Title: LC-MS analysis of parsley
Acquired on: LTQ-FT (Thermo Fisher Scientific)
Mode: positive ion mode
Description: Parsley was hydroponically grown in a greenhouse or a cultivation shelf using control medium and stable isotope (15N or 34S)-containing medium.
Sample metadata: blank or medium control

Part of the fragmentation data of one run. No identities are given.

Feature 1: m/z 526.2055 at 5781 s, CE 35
(320.2941,30.7)
(330.2883,34.6)
(368.3015,33.9)
(378.3577,32.7)
(403.8785,41.5)
(466.3669,78.0)
(473.5051,53.2)
(475.6917,30.1)
(477.4332,62.0)
(480.4666,35.3)
(495.0456,31.0)
(507.4690,100.0)
(508.3691,49.7)
(512.3686,72.1)

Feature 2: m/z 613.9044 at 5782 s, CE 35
(251.0357,26.5)
(267.0810,39.4)
(299.1837,29.0)
(383.3148,41.2)
(423.3351,45.0)
(424.8259,28.0)
(495.3620,31.4)
(525.6879,40.6)
(553.4362,46.2)
(564.3190,42.3)
(577.8932,39.5)
(595.3762,80.5)
(596.2852,100.0)
(597.1499,47.0)

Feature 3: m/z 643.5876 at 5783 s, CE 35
(291.0827,17.8)
(367.0856,26.4)
(383.3264,18.5)
(425.2483,17.8)
(453.2639,19.1)
(552.8177,17.6)
(553.5271,18.4)
(555.1004,20.3)
(569.4586,23.6)
(606.9880,27.2)
(607.7841,24.6)
(608.4997,24.7)
(625.5118,100.0)
(626.7065,26.4)

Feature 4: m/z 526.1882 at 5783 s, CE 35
(235.1723,30.4)
(237.9860,21.0)
(253.2128,31.2)
(259.9315,21.6)
(267.0658,30.6)
(380.3276,29.7)
(437.0437,38.7)
(452.1680,22.3)
(480.0278,21.7)
(491.8350,22.8)
(494.1618,48.7)
(507.3521,48.6)
(508.3953,100.0)
(509.5993,23.4)

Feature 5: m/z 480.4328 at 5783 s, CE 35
(235.1227,10.0)
(253.1155,8.0)
(370.7205,7.9)
(389.1672,10.4)
(392.1875,10.2)
(418.3018,10.7)
(419.1768,15.1)
(420.2194,32.2)
(422.3644,11.3)
(424.2575,10.4)
(435.2420,9.7)
(444.8919,8.1)
(462.3183,100.0)
(463.2326,44.6)

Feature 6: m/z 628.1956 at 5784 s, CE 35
(267.0302,39.8)
(293.3626,33.7)
(334.2477,31.1)
(338.0335,31.7)
(375.4237,29.8)
(408.1188,30.0)
(488.9705,31.2)
(553.3381,77.6)
(581.8976,33.4)
(582.9559,38.7)
(591.9201,37.5)
(593.0787,37.6)
(609.3962,80.1)
(610.6580,100.0)

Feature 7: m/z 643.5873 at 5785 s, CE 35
(235.1779,15.5)
(281.1932,15.9)
(341.2599,16.5)
(379.2538,22.0)
(381.3566,22.0)
(401.2339,21.8)
(483.1922,15.1)
(499.1951,25.9)
(507.6057,28.8)
(513.3541,41.7)
(555.3908,27.2)
(599.6905,21.4)
(615.2492,25.8)
(625.5806,100.0)

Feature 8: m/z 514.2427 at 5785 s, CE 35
(246.1528,5.3)
(268.2708,4.9)
(326.3528,4.8)
(362.1653,4.9)
(386.4433,5.1)
(394.9141,8.4)
(410.2139,4.8)
(454.2711,6.0)
(465.2673,5.8)
(479.3179,6.2)
(483.5137,10.8)
(495.4089,4.9)
(496.4865,32.1)
(497.2012,100.0)

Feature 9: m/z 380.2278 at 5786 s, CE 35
(140.0547,7.0)
(165.0018,6.9)
(246.1160,6.8)
(262.1278,7.0)
(263.0255,8.8)
(263.9997,10.1)
(292.8227,19.5)
(320.3274,14.7)
(322.2160,8.5)
(334.3582,12.4)
(345.0956,24.6)
(362.1292,100.0)
(363.1911,27.1)
(371.3049,6.6)

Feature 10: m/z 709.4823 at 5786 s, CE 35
(491.2586,5.3)
(493.3651,4.9)
(537.2695,7.8)
(577.2574,10.2)
(577.9250,6.0)
(579.5452,9.0)
(597.5997,100.0)
(603.7691,5.3)
(621.5983,8.0)
(649.0805,5.4)
(649.7426,4.8)
(664.1757,13.0)
(673.4726,13.0)
(691.6248,14.3)

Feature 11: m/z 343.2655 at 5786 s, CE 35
(123.0811,5.5)
(183.0484,4.0)
(211.0448,3.7)
(255.2198,5.5)
(307.2783,4.9)
(325.3091,100.0)
(326.2328,5.0)

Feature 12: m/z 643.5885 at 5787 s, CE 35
(267.2542,46.8)
(292.3262,46.4)
(311.0787,46.1)
(323.1507,51.6)
(336.2856,55.8)
(381.2408,49.2)
(419.3230,47.9)
(497.2225,68.9)
(555.3088,42.2)
(569.3085,47.3)
(593.5816,66.9)
(601.1435,100.0)
(607.6458,52.7)
(608.3466,67.3)

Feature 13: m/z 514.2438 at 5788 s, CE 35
(296.2783,3.1)
(337.2293,3.2)
(405.4610,4.2)
(414.8443,3.9)
(465.4316,4.0)
(478.9102,4.1)
(483.1248,3.4)
(497.0941,100.0)

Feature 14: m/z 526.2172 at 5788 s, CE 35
(276.3081,17.6)
(311.2283,32.8)
(327.4016,22.3)
(408.2213,23.7)
(463.1910,20.1)
(464.4661,20.0)
(465.5360,28.6)
(468.1459,32.7)
(472.5704,23.9)
(489.4120,23.1)
(498.1633,17.8)
(507.3134,53.0)
(508.4249,100.0)
(509.3461,29.4)

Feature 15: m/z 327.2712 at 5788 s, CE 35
(144.0616,4.2)
(214.2214,3.1)
(227.1471,3.0)
(250.2432,6.0)
(292.2998,5.4)
(297.0365,5.2)
(310.1411,100.0)

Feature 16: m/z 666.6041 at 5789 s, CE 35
(251.1732,16.3)
(311.3711,13.0)
(435.1695,12.0)
(460.1855,12.7)
(478.3871,14.8)
(492.3358,20.0)
(518.4443,15.1)
(563.0886,11.6)
(577.1807,29.2)
(580.0252,17.4)
(604.7600,16.0)
(606.2551,100.0)
(648.1406,64.3)
(649.0197,46.2)

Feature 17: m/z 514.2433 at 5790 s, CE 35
(195.0581,7.4)
(221.1979,7.3)
(314.3326,7.7)
(324.9872,5.5)
(365.2599,5.9)
(442.7780,4.3)
(452.4077,4.6)
(457.9163,9.2)
(468.3900,10.5)
(479.3627,6.0)
(483.1295,6.2)
(496.5302,42.2)
(497.2635,100.0)
(505.3463,4.4)

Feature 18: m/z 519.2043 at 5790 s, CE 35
(371.2449,100.0)
(372.2113,9.5)
(403.2869,3.9)
(459.4401,7.4)
(461.3589,5.6)
(500.8007,3.0)
(501.4799,10.7)

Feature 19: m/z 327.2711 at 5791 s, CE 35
(214.1190,6.0)
(228.2272,5.9)
(250.2090,9.5)
(282.1433,6.2)
(292.2712,7.2)
(297.1292,4.9)
(310.2648,100.0)

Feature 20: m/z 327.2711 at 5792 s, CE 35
(214.0765,6.4)
(228.2001,6.4)
(250.1401,6.8)
(282.1557,6.0)
(310.1663,100.0)
(311.0290,4.6)

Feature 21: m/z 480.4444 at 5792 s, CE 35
(143.9438,19.4)
(221.0952,23.4)
(266.8480,29.2)
(307.9557,22.1)
(331.2319,19.8)
(336.3105,29.1)
(400.4579,26.1)
(420.3313,36.5)
(422.2557,30.3)
(427.6791,22.2)
(434.3832,28.1)
(453.0111,30.6)
(462.2858,100.0)
(463.3603,84.8)

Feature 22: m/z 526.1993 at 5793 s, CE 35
(209.9122,19.5)
(327.2408,42.0)
(340.3857,22.1)
(377.2515,26.7)
(395.1033,29.7)
(407.7664,23.2)
(410.4130,23.5)
(424.3478,27.7)
(454.2521,21.6)
(466.3979,34.5)
(491.1225,24.3)
(495.1296,39.3)
(507.5816,100.0)
(508.7858,86.3)

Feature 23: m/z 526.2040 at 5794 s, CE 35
(205.1836,8.3)
(227.2328,7.8)
(231.1397,8.0)
(319.3054,8.0)
(337.2949,12.9)
(351.3605,8.8)
(378.2952,13.6)
(419.8000,9.5)
(424.3745,10.3)
(465.3743,57.7)
(490.4268,8.0)
(507.3467,35.7)
(508.1487,100.0)
(509.2084,11.8)

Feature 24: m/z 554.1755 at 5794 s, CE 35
(293.2285,18.7)
(309.0702,22.4)
(337.1259,26.5)
(365.2188,22.0)
(453.1248,18.9)
(479.3110,24.7)
(487.4039,17.5)
(493.4514,32.9)
(495.3174,24.2)
(517.3639,20.8)
(523.4615,20.5)
(535.5287,100.0)
(536.3530,46.3)
(537.2757,26.7)

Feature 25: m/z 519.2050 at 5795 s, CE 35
(267.1322,4.7)
(371.2622,100.0)
(372.2906,10.9)
(431.4368,3.9)
(445.3211,3.5)
(461.4566,7.5)
(501.4722,13.2)

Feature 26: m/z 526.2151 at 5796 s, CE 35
(228.2537,16.8)
(295.2674,18.1)
(327.3821,42.0)
(341.2245,35.7)
(354.2623,29.6)
(396.0692,18.2)
(426.4280,18.5)
(431.1411,16.1)
(436.3713,18.5)
(462.7100,32.5)
(466.3511,15.6)
(507.0721,37.6)
(508.3780,100.0)
(509.3543,43.4)

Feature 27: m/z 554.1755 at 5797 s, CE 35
(248.9336,15.0)
(365.0401,13.1)
(367.2184,19.8)
(421.4150,17.1)
(423.4096,13.6)
(447.3325,17.9)
(453.3438,18.0)
(465.3525,27.7)
(491.3675,13.2)
(493.3001,45.3)
(495.3935,24.0)
(517.5444,17.6)
(535.3530,100.0)
(536.4430,67.5)

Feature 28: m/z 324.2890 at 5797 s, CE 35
(212.0457,4.4)
(268.1204,100.0)
(271.2319,3.4)
(289.1454,8.3)
(307.2308,97.5)

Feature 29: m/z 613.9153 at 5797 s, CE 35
(269.1758,20.0)
(325.1469,32.5)
(351.0605,18.6)
(352.6791,18.5)
(409.3922,18.8)
(435.2682,24.9)
(437.2219,19.0)
(481.5654,34.5)
(483.2032,23.7)
(525.4701,27.1)
(553.4175,38.0)
(578.1437,18.0)
(595.4026,100.0)
(596.4453,40.0)

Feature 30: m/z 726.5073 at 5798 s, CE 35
(370.8921,8.8)
(404.9908,9.9)
(581.8854,8.9)
(597.6165,100.0)
(610.3356,8.6)
(659.3045,19.1)
(663.3508,24.4)
(668.1378,13.4)
(669.0856,9.3)
(673.4590,12.9)
(681.0744,11.9)
(691.2041,10.9)
(708.2819,76.7)
(709.3389,22.6)
